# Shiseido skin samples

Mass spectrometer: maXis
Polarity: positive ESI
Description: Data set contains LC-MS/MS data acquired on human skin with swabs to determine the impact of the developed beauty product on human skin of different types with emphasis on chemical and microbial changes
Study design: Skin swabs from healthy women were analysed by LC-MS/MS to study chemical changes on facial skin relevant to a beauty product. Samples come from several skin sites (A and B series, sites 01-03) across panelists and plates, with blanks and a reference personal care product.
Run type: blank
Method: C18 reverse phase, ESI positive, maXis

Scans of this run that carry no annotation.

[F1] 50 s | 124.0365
88.952  20
97.031  19
106.011  20
124.036  100

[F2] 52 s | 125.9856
88.953  62
89.961  71
99.001  54
106.995  38
108.993  100

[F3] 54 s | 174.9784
116.977  20
124.999  6
138.961  8
156.973  54
174.982  100

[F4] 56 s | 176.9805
113.965  49
115.077  26
141.032  5
146.998  27
157.966  37
176.980  100

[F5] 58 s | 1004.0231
714.714  11
872.753  9
893.704  5
943.920  9
943.994  100
944.986  17
945.118  8
946.008  14
952.069  8
961.636  9

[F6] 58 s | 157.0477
124.972  52
133.976  55
142.983  60
143.065  7
157.047  100

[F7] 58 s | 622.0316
246.003  18
246.921  16
351.963  15
384.738  14
394.981  15
419.842  15
426.130  18
465.827  16
525.833  18
622.026  100

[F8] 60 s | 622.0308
278.859  11
292.922  8
393.962  8
456.990  10
485.806  12
508.750  9
516.334  16
527.395  9
533.315  8
622.033  100

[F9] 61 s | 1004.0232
431.960  12
918.120  9
934.788  7
943.992  100
944.271  12
944.886  9
944.993  29
945.187  10
946.020  12
947.036  9

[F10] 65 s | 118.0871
118.088  100
118.124  19

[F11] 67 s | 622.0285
227.925  15
259.984  14
393.971  20
395.951  18
440.867  15
443.350  16
489.739  15
524.843  18
540.007  17
622.029  100

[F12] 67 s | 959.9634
673.683  15
754.166  30
763.679  21
815.635  22
818.331  17
825.832  9
870.685  10
948.690  8
950.525  22
959.969  100

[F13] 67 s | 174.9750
106.993  38
115.039  64
125.001  25
128.019  40
132.035  40
156.963  100
158.009  35
172.999  25

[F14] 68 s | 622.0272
269.995  12
360.427  28
383.002  15
402.888  14
423.872  11
430.851  13
439.854  15
530.826  13
579.764  11
622.028  100

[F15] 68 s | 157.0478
133.978  100
157.048  52

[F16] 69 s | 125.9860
89.963  100
90.946  48

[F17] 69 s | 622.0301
248.911  10
271.920  8
311.948  9
393.967  9
413.975  10
415.968  15
477.997  8
489.304  10
493.745  14
622.030  100

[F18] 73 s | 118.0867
100.020  4
118.086  100

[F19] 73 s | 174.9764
106.993  65
125.002  67
158.003  61
166.953  72
172.968  100

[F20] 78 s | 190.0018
84.960  39
124.034  27
125.984  31
128.895  5
143.995  60
149.946  31
162.010  100
170.978  14
185.001  37

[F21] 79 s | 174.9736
156.970  25
174.975  100

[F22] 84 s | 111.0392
87.003  41
90.533  42
99.533  100
102.032  4
108.535  17

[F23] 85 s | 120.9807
84.961  100
102.957  14
102.968  9

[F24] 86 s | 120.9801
84.960  100
102.968  22

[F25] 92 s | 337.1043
195.059  17
224.890  31
237.113  23
238.872  5
276.169  23
293.875  36
306.994  41
309.889  38
337.105  100

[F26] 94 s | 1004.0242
642.797  14
770.705  9
874.102  8
877.168  13
914.623  14
922.006  10
943.994  100
944.995  17
945.974  9
978.091  11

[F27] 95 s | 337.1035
218.904  45
218.948  57
221.921  71
237.136  75
258.962  52
274.896  52
292.978  51
307.091  29
311.890  100
329.880  88

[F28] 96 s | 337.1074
238.880  64
253.933  78
254.883  100
263.942  70
273.919  20
307.108  39
309.906  91

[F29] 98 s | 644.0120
230.930  74
360.067  66
398.874  69
400.895  62
542.423  100
564.834  51
582.758  73
603.905  41
627.975  25
641.118  47

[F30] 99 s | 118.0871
101.056  12
118.087  100
